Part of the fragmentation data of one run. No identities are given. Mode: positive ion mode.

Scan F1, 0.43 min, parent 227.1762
s [33-100%] at m/z 100.1115, 209.1639, 227.1747.
w [0-8%] at m/z 62.0384, 63.9897, 161.9734, 173.2093, 199.0739, 209.0775.

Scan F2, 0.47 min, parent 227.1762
s [33-100%] at m/z 100.1114, 209.1640, 227.1745.
w [0-8%] at m/z 59.0814, 78.0603, 83.0848, 88.0946, 88.1204, 95.8902, 117.1374, 146.8661, 148.1773, 155.9068, 168.1437, 199.0397, 199.0731, 209.0802.

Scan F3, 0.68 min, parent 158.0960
s [33-100%] at m/z 158.0956.
m [8-33%] at m/z 125.0018.
w [0-8%] at m/z 97.0070, 102.0907, 106.9912, 134.9718, 148.0183.

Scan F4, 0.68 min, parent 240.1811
s [33-100%] at m/z 89.0593, 90.0623, 133.0855, 158.0958, 194.0801, 195.1218, 222.0758, 222.1119, 222.1490.
m [8-33%] at m/z 78.0278, 99.0367, 158.8099, 162.0896, 180.0637, 208.1326, 212.1595.

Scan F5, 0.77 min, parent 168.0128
s [33-100%] at m/z 144.9969.
m [8-33%] at m/z 130.9813.
w [0-8%] at m/z 140.0808, 153.9975, 168.0131.

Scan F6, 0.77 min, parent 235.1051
s [33-100%] at m/z 151.0384, 235.1062.
m [8-33%] at m/z 111.0530, 131.9735.
w [0-8%] at m/z 113.9632, 122.8362, 133.1001, 147.1155, 175.0745, 175.1115, 177.0901, 179.1047, 185.0263, 189.0900, 189.1637, 199.1477, 207.0529, 217.0848, 217.1213, 217.1580.

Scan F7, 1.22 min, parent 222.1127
s [33-100%] at m/z 222.1106.
m [8-33%] at m/z 176.1061, 204.1008.
w [0-8%] at m/z 58.9352, 75.0201, 102.8475, 116.0519, 117.9351, 125.8409, 148.0740, 162.0910, 164.0696, 165.8750, 176.0327, 176.0691, 178.0861, 178.1219, 180.0644, 190.0862, 194.0810, 201.8920, 204.0280, 204.0639, 204.1374.

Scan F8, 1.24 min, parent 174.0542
s [33-100%] at m/z 174.0542.
w [0-8%] at m/z 146.0587.

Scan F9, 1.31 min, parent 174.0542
s [33-100%] at m/z 174.0545.
w [0-8%] at m/z 146.0589.

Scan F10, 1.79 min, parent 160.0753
s [33-100%] at m/z 160.0752.
m [8-33%] at m/z 160.0857, 160.1106.
w [0-8%] at m/z 160.0351, 160.1310.

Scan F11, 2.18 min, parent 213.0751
s [33-100%] at m/z 167.0697, 195.0644, 213.0763.
m [8-33%] at m/z 121.0641, 125.0589, 139.0748, 149.0592, 151.0741, 153.0540, 153.1022, 177.0540, 195.1140, 195.1488.
w [0-8%] at m/z 97.0648, 99.0441, 109.0643, 111.0441, 140.1078, 153.0910, 155.0337, 167.1177, 171.0655, 177.0901, 177.1024, 181.0492, 185.0601, 185.0811, 195.1006.

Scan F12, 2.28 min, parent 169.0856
s [33-100%] at m/z 169.0867.
m [8-33%] at m/z 109.0641, 123.0798, 151.0746.
w [0-8%] at m/z 79.0539, 81.0693, 85.0280, 95.0486, 95.0849, 99.0433, 99.0913, 105.0693, 107.0851, 109.0275, 111.0435, 111.0793, 113.0227, 113.0593, 123.0436, 127.0382, 127.0748, 133.0644, 137.0225, 137.0590, 141.0540, 141.0904, 151.0389, 151.1223.

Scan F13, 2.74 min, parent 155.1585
s [33-100%] at m/z 121.0975, 155.1584.
m [8-33%] at m/z 91.0537, 92.0599.
w [0-8%] at m/z 93.0659, 109.0643, 130.0093, 137.0593.

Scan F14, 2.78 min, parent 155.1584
s [33-100%] at m/z 121.0974, 155.1584.
m [8-33%] at m/z 91.0536, 92.0599.
w [0-8%] at m/z 109.0641, 127.0748, 130.0092, 137.0591.

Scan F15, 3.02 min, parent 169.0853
s [33-100%] at m/z 169.0872.
m [8-33%] at m/z 95.0850, 109.0642, 123.0799, 127.0747, 141.0904, 151.0748.
w [0-8%] at m/z 79.0543, 81.0694, 85.0282, 91.0538, 95.0487, 99.0436, 99.0803, 105.0693, 107.0846, 109.0281, 111.0435, 113.0593, 123.0439, 125.0592, 127.0383, 133.0646, 137.0590, 141.0541, 141.0698, 151.0383.

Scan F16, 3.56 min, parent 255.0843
s [33-100%] at m/z 195.0620.
m [8-33%] at m/z 255.0834.
w [0-8%] at m/z 219.1006, 237.1103.

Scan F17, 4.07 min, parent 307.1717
s [33-100%] at m/z 185.1355, 307.1724.

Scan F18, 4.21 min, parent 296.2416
s [33-100%] at m/z 168.1364, 234.1544, 236.0930, 250.1090, 260.1282, 264.0846, 264.1941, 268.0930, 273.0395, 278.0782, 278.1020, 278.1115, 278.1365, 278.1737, 278.2223, 291.0505.
m [8-33%] at m/z 136.0744, 141.0512, 150.0896, 168.0483, 223.9472, 236.1248, 238.1111, 246.0733, 250.1448, 255.0321, 264.1206, 276.9724.

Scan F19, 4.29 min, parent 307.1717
s [33-100%] at m/z 185.1356, 307.1721.
w [0-8%] at m/z 186.1390.

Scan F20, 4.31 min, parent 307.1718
s [33-100%] at m/z 185.1357, 307.1723.
w [0-8%] at m/z 186.1391.

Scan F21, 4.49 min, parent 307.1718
s [33-100%] at m/z 185.1358, 307.1741.

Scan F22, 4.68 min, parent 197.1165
s [33-100%] at m/z 155.1059, 179.1059, 197.1181.
m [8-33%] at m/z 133.1005, 137.0955, 139.0746, 151.1110, 161.0954.
w [0-8%] at m/z 95.0848, 97.0642, 107.0849, 109.0642, 109.1007, 113.0590, 119.0849, 123.0799, 125.0957, 135.1162, 137.0592, 151.0749, 155.0697, 165.0905, 169.1008, 169.1214, 179.0697, 185.0373, 187.0534, 191.0485.

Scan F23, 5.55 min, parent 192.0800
s [33-100%] at m/z 192.0802.
m [8-33%] at m/z 169.0643.
w [0-8%] at m/z 136.0755, 146.1046, 152.0560, 160.0751, 164.0701, 164.0800, 164.1060, 167.0800, 174.0911.

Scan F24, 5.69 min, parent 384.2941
s [33-100%] at m/z 83.0436, 87.0436, 101.0587, 137.0589, 139.0350, 163.0725, 165.0503, 179.0675, 181.0453, 193.0839, 209.0774, 221.0753, 223.0912, 237.0726, 251.0871, 321.1665, 324.1216, 324.1888, 366.0971, 366.1315.
m [8-33%] at m/z 97.0638, 120.1532, 125.8791, 151.0470, 206.1156, 258.0680, 279.1198, 352.2221.

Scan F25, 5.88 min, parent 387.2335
s [33-100%] at m/z 387.2339.
w [0-8%] at m/z 387.1447, 387.1616, 387.1970.

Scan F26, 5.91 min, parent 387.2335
s [33-100%] at m/z 387.2338.
w [0-8%] at m/z 387.1453, 387.1716, 387.1977.

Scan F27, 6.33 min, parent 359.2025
s [33-100%] at m/z 359.2060.
w [0-8%] at m/z 97.0646, 107.0849, 113.0596, 149.0955, 151.0386, 151.0753, 167.0692, 205.1206, 243.1017, 271.1323, 281.1183, 285.1100, 295.1345, 295.1682, 299.0910, 299.1263, 299.1635, 313.1425, 313.1987, 315.1553, 327.0853, 327.1202, 331.0577, 341.0988, 341.1353, 341.1769, 341.2109.

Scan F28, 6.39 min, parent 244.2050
s [33-100%] at m/z 226.1792, 244.2049.
w [0-8%] at m/z 81.0693, 163.1476, 173.1316, 180.1738, 181.1581, 183.1740, 198.1842, 208.1686, 212.1414, 226.2516, 227.1632.

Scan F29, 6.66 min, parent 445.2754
s [33-100%] at m/z 445.2755.
w [0-8%] at m/z 445.3251, 445.3522, 445.3860.

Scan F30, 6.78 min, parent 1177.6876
s [33-100%] at m/z 609.3412, 1177.6887.
m [8-33%] at m/z 551.2996, 591.3322, 639.8254, 667.3770.
w [0-8%] at m/z 59.0168, 64.0378, 74.9807, 87.0131, 87.1192, 142.0050, 274.1663, 278.1968, 279.0137, 316.2211, 358.3453, 406.1889, 500.1599, 501.9116, 516.3425, 619.5852, 649.3765, 671.5540, 704.6257, 841.5263, 904.0281, 1043.9753.

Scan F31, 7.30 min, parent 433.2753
s [33-100%] at m/z 433.2753.
m [8-33%] at m/z 432.2641.
w [0-8%] at m/z 433.1723, 433.3633, 433.3816.

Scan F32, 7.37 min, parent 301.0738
s [33-100%] at m/z 283.0741, 301.0722.
w [0-8%] at m/z 145.1003, 188.0163, 226.2157, 227.1053, 240.2319, 241.0858, 241.1213, 241.1584, 255.1371, 255.1745, 259.0961, 259.1331, 265.1583, 273.0898, 282.0098, 283.1318, 283.1686, 283.2047, 290.0145.

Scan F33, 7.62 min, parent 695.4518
s [33-100%] at m/z 695.4509.
w [0-8%] at m/z 695.5525, 695.6006, 695.6696.

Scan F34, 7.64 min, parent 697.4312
s [33-100%] at m/z 697.4364.
w [0-8%] at m/z 87.0177, 137.0339, 144.8901, 162.1047, 163.0219, 164.0687, 181.2307, 286.1466, 353.1316, 360.1615, 589.8126.

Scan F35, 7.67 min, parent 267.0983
s [33-100%] at m/z 100.0751.
m [8-33%] at m/z 72.0440, 267.0996.
w [0-8%] at m/z 101.0784, 102.0794.

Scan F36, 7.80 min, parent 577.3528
s [33-100%] at m/z 577.3480.
m [8-33%] at m/z 505.3321.
w [0-8%] at m/z 506.3355.

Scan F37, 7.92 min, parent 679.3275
s [33-100%] at m/z 679.3235.
w [0-8%] at m/z 89.8954, 98.9901, 104.0076, 150.1366, 196.0274, 200.2364, 206.9930, 208.9892, 246.9463, 272.3355, 308.1241, 400.2746, 491.2680, 559.3726, 665.2484.

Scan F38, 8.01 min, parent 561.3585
s [33-100%] at m/z 561.3585.
w [0-8%] at m/z 560.3843, 561.4357, 561.4668, 561.5136.

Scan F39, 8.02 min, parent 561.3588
s [33-100%] at m/z 561.3586.
w [0-8%] at m/z 560.3899, 561.4312, 561.4672, 561.5134.

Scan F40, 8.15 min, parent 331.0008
s [33-100%] at m/z 98.9836.
m [8-33%] at m/z 116.9942, 174.9915, 176.9884.
w [0-8%] at m/z 100.9879.

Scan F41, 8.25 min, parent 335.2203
s [33-100%] at m/z 335.2180.
m [8-33%] at m/z 179.1060, 271.2047, 289.2151, 317.2099, 317.2458.
w [0-8%] at m/z 99.0433, 109.1005, 121.1004, 133.1006, 137.0957, 147.1165, 151.1116, 153.0907, 175.1474, 193.0830, 201.1629, 219.1355, 227.0898, 243.2096, 253.1941, 275.1622, 277.1421, 289.1786, 289.2512, 299.1987, 299.2349, 317.1732.

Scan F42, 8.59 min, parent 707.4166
s [33-100%] at m/z 635.3944, 707.4254.
m [8-33%] at m/z 563.3729, 636.4006.
w [0-8%] at m/z 71.9214, 82.0235, 106.9393, 134.0141, 150.8967, 151.0515, 184.0721, 223.0991, 243.1366, 388.9630, 461.2178, 587.4049, 648.3682.

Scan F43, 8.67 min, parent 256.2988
s [33-100%] at m/z 256.2987.
w [0-8%] at m/z 240.0957.

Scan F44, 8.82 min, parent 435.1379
s [33-100%] at m/z 407.1170, 412.1220, 430.1329.
m [8-33%] at m/z 389.1053, 394.1097, 435.1349.
w [0-8%] at m/z 95.0854, 107.0853, 109.1012, 121.1010, 123.0804, 133.1012, 149.0960, 159.1167, 243.0459, 257.0609, 369.0824, 371.0981.

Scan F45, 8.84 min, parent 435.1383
s [33-100%] at m/z 407.1166, 412.1219, 430.1327.
m [8-33%] at m/z 389.1051, 394.1109.
w [0-8%] at m/z 81.0695, 95.0851, 107.0851, 109.0644, 109.1005, 121.1003, 131.0849, 133.1004, 135.0797, 135.1165, 137.0952, 147.1162, 149.0952, 149.1316, 153.0907, 159.1163, 161.0949, 229.0307, 271.0763, 351.0685, 369.0807, 371.0977, 417.2634.

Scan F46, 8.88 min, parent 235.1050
s [33-100%] at m/z 151.0385, 235.1054.
m [8-33%] at m/z 111.0532.
w [0-8%] at m/z 152.0418.

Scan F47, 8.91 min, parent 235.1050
s [33-100%] at m/z 151.0384, 235.1053.
m [8-33%] at m/z 111.0531.
w [0-8%] at m/z 152.0417.

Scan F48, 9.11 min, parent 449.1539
s [33-100%] at m/z 421.1330, 426.1377, 444.1491.
m [8-33%] at m/z 403.1221, 408.1247, 449.1519.
w [0-8%] at m/z 89.0593, 95.0855, 97.1008, 106.0862, 107.0855, 109.0649, 109.1008, 111.1169, 119.0857, 121.1012, 123.0806, 123.1167, 133.0855, 149.1323, 175.1112, 191.1074, 243.0468, 257.0620, 260.1860, 271.0776, 383.0944, 385.1159.

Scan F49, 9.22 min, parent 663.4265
s [33-100%] at m/z 663.4264.
w [0-8%] at m/z 73.9373.

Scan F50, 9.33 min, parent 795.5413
s [33-100%] at m/z 795.5404.
w [0-8%] at m/z 795.3732, 795.6683, 795.7231, 795.8026.

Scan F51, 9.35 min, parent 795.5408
s [33-100%] at m/z 795.5405.
w [0-8%] at m/z 795.3580, 795.6690, 795.7227, 795.8047, 795.8840.

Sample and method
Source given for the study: environmental samples
Acquired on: LTQ Orbitrap Elite
Material: sea spray aerosol on filter
Project: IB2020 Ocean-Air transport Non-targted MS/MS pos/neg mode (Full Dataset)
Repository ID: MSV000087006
